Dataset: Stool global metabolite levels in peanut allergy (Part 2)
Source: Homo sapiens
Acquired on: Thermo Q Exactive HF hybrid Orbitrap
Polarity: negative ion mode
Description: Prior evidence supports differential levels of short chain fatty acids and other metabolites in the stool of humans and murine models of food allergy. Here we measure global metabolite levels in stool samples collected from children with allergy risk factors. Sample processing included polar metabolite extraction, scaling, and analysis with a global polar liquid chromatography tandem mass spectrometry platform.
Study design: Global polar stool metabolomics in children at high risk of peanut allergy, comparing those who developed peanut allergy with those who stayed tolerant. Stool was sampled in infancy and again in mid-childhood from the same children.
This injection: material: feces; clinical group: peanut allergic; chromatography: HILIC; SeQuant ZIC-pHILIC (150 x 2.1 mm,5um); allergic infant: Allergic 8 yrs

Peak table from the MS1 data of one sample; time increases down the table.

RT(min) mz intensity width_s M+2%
7.96 123.9014 8.2e4 8 -
7.96 114.9354 6.6e4 18 -
7.96 98.9659 4.7e4 11 -
7.96 259.1187 4.6e4 18 -
7.96 364.1248 4.3e4 8 -
7.96 258.0985 4.1e4 17 -
7.96 94.9628 4.0e4 11 -
7.98 160.0609 1.9e5 42 -
7.98 147.0292 1.8e5 14 -
7.98 138.9762 1.4e5 13 -
7.98 96.9688 1.2e5 46 -
7.98 165.0301 9.6e4 12 -
7.98 126.0182 8.9e4 9 -
7.98 363.1410 7.4e4 16 -
7.98 242.1032 5.3e4 11 -
7.98 224.0923 4.8e4 18 -
7.98 189.0876 4.4e4 11 -
8.00 347.1095 1.1e5 13 -
8.00 129.0550 1.0e5 19 -
8.00 142.5422 8.5e4 18 -
8.00 88.0392 6.7e4 18 -
8.00 115.0392 6.5e4 11 -
8.00 232.0824 6.2e4 29 -
8.00 167.0014 5.9e4 9 -
8.00 149.0602 5.3e4 26 -
8.00 131.0836 5.1e4 20 -
8.00 98.0236 4.5e4 19 -
8.02 139.0355 1.9e5 8 -
8.02 91.0390 1.4e5 17 -
8.02 152.0640 1.4e5 14 -
8.02 278.1246 1.2e5 23 -
8.02 121.0287 1.2e5 8 -
8.02 307.1032 8.5e4 24 -
8.02 229.1554 7.5e4 17 -
8.02 123.9013 6.7e4 23 -
8.02 215.1031 6.5e4 10 -
8.02 156.0659 6.3e4 17 -
8.02 201.0402 5.8e4 25 -
8.02 129.7350 5.3e4 22 -
8.02 130.4393 4.6e4 17 -
8.04 277.0928 2.0e5 27 -
8.04 187.0720 1.5e5 21 -
8.04 131.0342 1.5e5 17 -
8.04 202.0177 1.3e5 16 -
8.04 173.0926 1.3e5 20 -
8.04 256.0826 1.2e5 23 -
8.04 132.0908 9.4e4 14 -
8.04 305.1657 8.9e4 19 -
8.04 80.0107 7.7e4 65 -
8.04 103.0391 6.0e4 19 -
8.04 140.0058 5.7e4 13 -
8.04 257.1146 4.1e4 11 -
8.04 79.9557 4.0e4 13 -
8.07 99.0441 2.1e5 15 -
8.07 140.0540 7.3e4 6 -
8.07 160.9884 6.8e4 12 -
8.07 122.0239 5.8e4 15 -
8.07 74.9896 5.1e4 13 -
8.07 92.0205 4.4e4 24 -
8.07 217.0827 4.3e4 8 -
8.07 125.0236 4.1e4 21 -
8.09 144.0784 2.1e5 14 -
8.09 126.0189 1.9e5 14 -
8.09 247.1089 1.3e5 17 -
8.09 206.0488 1.2e5 14 -
8.09 229.1077 1.1e5 19 -
8.09 349.0711 8.2e4 20 -
8.09 191.0193 7.9e4 17 -
8.09 165.0412 6.5e4 13 -
8.09 305.0180 6.4e4 16 -
8.09 144.5800 5.1e4 11 -
8.09 261.0612 4.9e4 13 -
8.09 176.0381 4.5e4 13 -
8.09 185.0927 4.3e4 16 -
8.09 248.0778 4.3e4 16 -
8.09 231.0872 4.2e4 28 -
8.09 405.1074 4.1e4 6 -
8.12 143.1071 1.9e5 76 -
8.12 138.9771 1.8e5 12 -
8.12 339.0932 1.4e5 16 -
8.12 176.0018 1.1e5 15 -
8.12 131.0708 8.6e4 23 -
8.12 264.0877 8.2e4 12 -
8.12 391.0920 7.6e4 15 -
8.12 95.9792 6.2e4 33 -
8.12 305.0193 5.9e4 10 -
8.12 171.0293 5.4e4 10 -
8.12 176.0713 4.8e4 17 -
8.12 454.1563 4.6e4 19 -
8.12 463.1130 4.6e4 12 -
8.12 304.9763 4.5e4 8 -
8.12 138.0553 4.3e4 14 -
8.14 166.0538 2.6e5 137 -
8.14 146.0452 2.5e5 15 -
8.14 125.0349 8.0e4 17 -
8.14 121.0572 7.7e4 19 -
8.14 143.0342 6.9e4 30 -
8.14 145.0501 6.2e4 25 -
8.14 195.0871 5.8e4 16 -
8.14 117.0185 5.3e4 19 -
8.14 241.0829 4.8e4 19 -
8.17 243.1236 2.1e5 16 -
8.17 173.0815 1.1e5 25 -
8.17 274.0933 8.5e4 20 -
8.17 135.0445 6.1e4 16 -
8.17 174.9855 5.4e4 33 -
8.20 229.0715 2.4e5 26 -
8.20 314.0731 7.8e4 25 -
8.20 94.0288 7.6e4 14 -
8.20 336.0652 7.1e4 21 -
8.20 117.0549 6.6e4 31 -
8.20 244.0284 6.5e4 13 -
8.20 211.0721 5.3e4 16 -
8.20 312.1091 5.3e4 24 -
8.20 127.0393 5.0e4 46 -
8.20 129.0916 4.9e4 9 -
8.20 98.0239 4.8e4 19 -
8.20 204.0509 4.6e4 16 -
8.22 230.1032 1.6e5 21 -
8.22 259.0726 1.3e5 18 -
8.22 121.0575 1.1e5 8 -
8.22 219.0507 1.0e5 33 -
8.22 205.0350 8.3e4 29 -
8.22 225.0765 7.3e4 17 -
8.22 387.1088 6.2e4 20 -
8.22 115.0393 5.8e4 19 -
8.22 130.0503 4.6e4 15 -
8.22 166.9569 4.1e4 13 -
8.24 347.0983 1.1e5 16 -
8.24 197.0451 7.8e4 17 -
8.24 124.9906 6.3e4 8 -
8.24 218.0664 5.4e4 21 -
8.27 150.0391 2.7e5 13 -
8.27 228.0988 1.6e5 39 -
8.27 148.0754 1.2e5 16 -
8.27 360.0971 9.4e4 25 -
8.27 87.0078 9.2e4 16 -
8.27 225.0642 8.9e4 19 -
8.27 212.0409 6.5e4 25 -
8.27 193.0502 4.7e4 25 -
8.29 249.0615 1.8e5 75 -
8.29 389.1569 1.4e5 22 -
8.29 189.0336 1.3e5 19 -
8.29 148.0101 1.1e5 14 -
8.29 117.0743 7.3e4 10 -
8.29 405.1188 5.5e4 18 -
8.31 287.0774 2.5e5 23 -
8.31 175.0609 2.3e5 13 -
8.31 149.0465 1.7e5 6 -
8.31 87.0075 1.0e5 36 -
8.31 189.0764 9.2e4 26 -
8.31 273.1458 6.6e4 17 -
8.31 187.0721 5.0e4 27 -
8.31 409.1157 4.8e4 25 -
8.31 135.0445 4.6e4 37 -
8.31 325.1141 4.6e4 33 -
8.31 267.0989 4.6e4 16 -
8.31 122.0241 4.4e4 24 -
8.31 380.1676 4.3e4 13 -
8.33 176.0560 1.1e5 23 -
8.33 91.0389 1.1e5 20 -
8.33 128.0710 8.4e4 6 -
8.33 95.9793 6.9e4 7 -
8.33 423.1618 6.4e4 23 -
8.33 182.0449 4.0e4 24 -
8.35 259.0823 2.7e5 22 -
8.35 486.1465 9.4e4 14 -
8.35 256.0939 6.3e4 16 -
8.35 369.1336 5.9e4 11 -
8.35 89.0385 5.6e4 46 -
8.35 94.0290 4.8e4 9 -
8.38 120.0497 1.6e5 8 -
8.38 217.1078 1.4e5 18 -
8.38 128.0347 7.0e4 10 -
8.38 245.1391 6.9e4 23 -
8.38 289.1406 5.5e4 25 -
8.38 90.0269 4.5e4 6 -
8.38 136.0398 4.3e4 20 -
8.41 175.0244 1.3e5 16 -
8.41 201.1240 7.4e4 17 -
8.41 287.1250 6.0e4 36 -
8.41 156.0296 4.2e4 15 -
8.44 305.0877 1.9e5 66 -
8.44 428.1411 9.5e4 12 -
8.44 201.0511 6.8e4 18 -
8.44 406.1123 6.4e4 15 -
8.44 314.0735 5.7e4 14 -
8.44 395.1675 5.4e4 9 -
8.44 122.0651 4.6e4 14 -
8.44 180.0771 4.5e4 19 -
8.44 371.1573 4.2e4 17 -
8.44 129.0914 4.2e4 22 -
8.46 189.0877 2.1e5 18 -
8.46 481.1673 2.0e5 13 -
8.46 376.1361 9.5e4 12 -
8.46 113.0346 8.7e4 15 -
8.46 128.0347 7.1e4 17 -
8.46 245.1142 6.1e4 19 -
8.46 193.0173 6.0e4 27 -
8.46 208.0541 5.7e4 14 -
